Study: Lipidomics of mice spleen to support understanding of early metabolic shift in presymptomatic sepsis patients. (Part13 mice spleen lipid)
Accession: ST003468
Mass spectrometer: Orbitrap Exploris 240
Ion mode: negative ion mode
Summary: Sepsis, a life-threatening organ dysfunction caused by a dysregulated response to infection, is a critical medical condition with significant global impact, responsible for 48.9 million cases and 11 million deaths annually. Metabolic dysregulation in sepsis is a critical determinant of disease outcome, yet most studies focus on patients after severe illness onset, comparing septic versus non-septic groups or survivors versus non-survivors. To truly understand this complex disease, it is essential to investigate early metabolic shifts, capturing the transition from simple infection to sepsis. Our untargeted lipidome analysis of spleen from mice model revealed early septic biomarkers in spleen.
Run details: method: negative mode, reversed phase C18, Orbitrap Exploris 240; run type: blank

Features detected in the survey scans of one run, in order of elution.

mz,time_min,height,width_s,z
267.848,12.78,2.6e4,17,-
329.085,12.78,2.4e4,13,-
202.940,12.78,2.3e4,7,-
213.871,12.78,2.2e4,8,-
514.833,12.80,3.1e4,25,-
243.947,12.80,2.3e4,30,-
588.820,12.81,2.7e4,15,-
429.877,12.81,2.3e4,7,-
560.885,12.81,2.2e4,14,-
410.898,12.81,2.2e4,34,-
216.781,12.82,2.5e4,40,-
696.794,12.83,3.4e4,25,-
308.936,12.83,3.1e4,11,-
211.949,12.83,3.0e4,6,-
631.818,12.83,2.7e4,21,-
381.859,12.83,2.5e4,44,-
420.068,12.87,2.8e4,27,-
359.871,12.87,2.7e4,11,-
541.839,12.88,2.5e4,15,-
279.857,12.88,2.3e4,28,-
622.857,12.89,3.7e4,150,-
517.112,12.90,2.7e4,6,-
460.876,12.90,2.2e4,29,-
768.792,12.91,4.2e4,15,-
410.813,12.91,2.4e4,11,-
530.867,12.91,2.4e4,15,-
306.859,12.92,2.7e4,9,-
656.808,12.92,2.2e4,14,-
616.840,12.93,2.3e4,7,-
441.892,12.93,2.3e4,17,-
706.758,12.94,2.6e4,12,-
551.800,12.95,2.4e4,3,-
218.982,12.95,2.3e4,8,-
324.881,12.95,2.1e4,7,-
603.809,12.98,2.5e4,16,-
625.803,12.98,2.2e4,4,-
298.156,12.99,2.3e4,57,-
283.856,13.04,4.3e4,5,-
420.841,13.04,4.0e4,11,-
488.828,13.04,2.7e4,7,-
285.853,13.04,2.7e4,11,-
429.877,13.04,2.6e4,10,-
293.884,13.04,2.3e4,13,-
329.085,13.04,2.3e4,10,-
718.784,13.05,2.3e4,7,-
370.886,13.06,2.7e4,16,-
712.774,13.06,2.1e4,3,-
497.106,13.09,2.4e4,6,-
353.200,13.09,2.3e4,16,-
666.060,13.10,2.9e4,18,-
448.099,13.11,3.5e4,34,-
227.796,13.11,2.8e4,22,-
445.109,13.11,2.6e4,19,-
432.856,13.11,2.5e4,11,-
422.229,13.11,2.5e4,4,-
340.203,13.12,5.5e4,12,-
525.144,13.12,3.3e4,6,-
305.899,13.12,2.8e4,23,-
410.161,13.12,2.6e4,8,-
455.141,13.12,2.5e4,19,-
337.205,13.12,2.5e4,13,-
322.872,13.13,3.0e4,30,-
293.179,13.14,4.2e4,12,-
383.189,13.14,3.2e4,9,-
265.887,13.14,3.1e4,19,-
625.804,13.14,2.8e4,3,-
561.229,13.14,2.7e4,11,-
722.795,13.14,2.4e4,7,-
576.174,13.15,4.2e4,29,-
506.132,13.15,4.1e4,7,-
280.905,13.15,3.2e4,9,-
248.849,13.15,3.0e4,42,-
309.895,13.15,2.6e4,33,-
203.845,13.15,2.6e4,4,-
501.859,13.16,3.9e4,23,-
216.937,13.16,3.0e4,13,-
628.251,13.17,2.9e4,9,-
374.906,13.17,2.6e4,6,-
305.216,13.18,2.9e4,24,-
358.861,13.18,2.7e4,9,-
1201.140,13.20,5.1e4,3,1
458.129,13.20,4.2e4,22,-
552.120,13.20,3.5e4,6,-
513.169,13.20,3.3e4,16,-
566.284,13.20,3.0e4,7,-
790.786,13.20,2.5e4,5,-
374.131,13.20,2.5e4,6,-
300.003,13.20,2.2e4,7,-
522.195,13.21,4.4e4,28,-
564.148,13.21,3.7e4,18,-
566.146,13.21,3.6e4,17,-
562.149,13.21,3.1e4,8,-
378.275,13.21,3.0e4,12,-
284.899,13.21,2.7e4,17,-
467.190,13.21,2.5e4,16,-
490.113,13.21,2.4e4,17,-
495.244,13.22,2.7e4,11,-
243.947,13.22,2.3e4,5,-
310.905,13.23,5.5e4,44,-
454.134,13.23,2.6e4,16,-
514.164,13.24,4.4e4,24,-
447.106,13.24,2.2e4,7,-
301.863,13.25,4.5e4,36,-
629.201,13.25,4.3e4,24,-
500.141,13.25,3.8e4,18,-
246.853,13.25,3.7e4,11,-
497.105,13.25,3.0e4,7,-
607.197,13.26,4.2e4,21,-
584.206,13.26,3.4e4,7,-
212.929,13.26,3.1e4,83,-
541.839,13.26,2.8e4,9,-
250.145,13.26,2.7e4,8,-
620.220,13.27,4.3e4,16,-
449.312,13.27,4.2e4,13,-
399.927,13.27,3.2e4,7,-
250.847,13.27,3.0e4,12,-
329.085,13.27,2.4e4,5,-
566.834,13.28,5.2e4,20,-
631.199,13.28,3.2e4,8,-
290.873,13.28,3.1e4,19,-
430.928,13.28,2.6e4,5,-
691.537,13.28,2.5e4,7,-
238.871,13.28,2.3e4,8,-
466.161,13.28,2.2e4,7,-
619.223,13.29,5.3e4,26,-
535.288,13.29,4.5e4,26,-
317.892,13.29,3.9e4,19,-
206.966,13.29,3.4e4,37,-
525.143,13.29,3.1e4,7,-
465.247,13.29,2.9e4,17,-
442.894,13.29,2.9e4,5,-
267.848,13.29,2.7e4,4,-
544.184,13.31,3.9e4,24,-
203.060,13.31,3.8e4,71,-
297.908,13.31,3.0e4,3,-
639.230,13.31,3.0e4,9,-
402.885,13.31,2.8e4,11,-
315.041,13.31,2.7e4,4,-
280.905,13.31,2.3e4,8,-
712.838,13.32,5.6e4,111,-
457.878,13.32,3.8e4,16,-
214.783,13.32,3.6e4,10,-
320.887,13.32,2.7e4,4,-
500.846,13.32,2.7e4,10,-
610.190,13.33,3.8e4,18,-
525.866,13.33,3.3e4,6,-
222.811,13.33,2.8e4,9,-
609.330,13.33,2.8e4,14,-
780.825,13.33,2.7e4,3,-
223.886,13.34,5.0e4,26,-
384.875,13.34,3.4e4,9,-
225.798,13.34,3.4e4,7,-
234.912,13.35,4.4e4,41,-
305.900,13.35,3.0e4,9,-
412.192,13.35,2.6e4,10,-
759.411,13.36,4.1e4,3,-
628.251,13.36,2.5e4,6,-
361.889,13.36,2.5e4,16,-
227.494,13.36,2.1e4,24,-
456.132,13.37,5.3e4,26,-
770.391,13.37,4.9e4,4,-
751.380,13.37,4.6e4,3,-
291.200,13.37,4.0e4,37,-
374.132,13.37,2.8e4,7,-
281.950,13.37,2.2e4,7,-
396.891,13.37,2.1e4,3,-
728.811,13.38,3.2e4,7,-
243.947,13.38,3.1e4,22,-
306.937,13.39,3.3e4,7,-
459.326,13.39,2.9e4,12,-
341.913,13.39,2.9e4,10,-
357.878,13.39,2.8e4,7,-
243.955,13.39,2.5e4,10,-
494.835,13.39,2.5e4,5,-
394.891,13.40,5.0e4,135,-
557.815,13.40,2.8e4,8,-
231.871,13.40,2.6e4,5,-
601.526,13.40,2.6e4,6,-
462.879,13.41,4.5e4,10,-
639.230,13.41,3.9e4,19,-
389.891,13.41,3.2e4,13,-
599.868,13.41,3.0e4,6,-
298.156,13.41,2.8e4,45,-
384.862,13.41,2.4e4,7,-
598.516,13.42,3.1e4,10,-
417.077,13.42,3.1e4,6,-
378.275,13.42,2.9e4,4,-
297.908,13.42,2.8e4,5,-
310.871,13.42,2.7e4,10,-
600.531,13.44,3.6e4,17,-
780.825,13.44,3.5e4,16,-
352.854,13.44,3.3e4,5,-
575.179,13.44,2.9e4,12,-
634.822,13.45,4.1e4,53,-
385.879,13.45,4.0e4,18,-
326.904,13.45,3.4e4,5,-
427.858,13.45,3.2e4,28,-
418.894,13.45,2.6e4,6,-
506.861,13.46,3.1e4,10,-
384.161,13.46,3.1e4,31,-
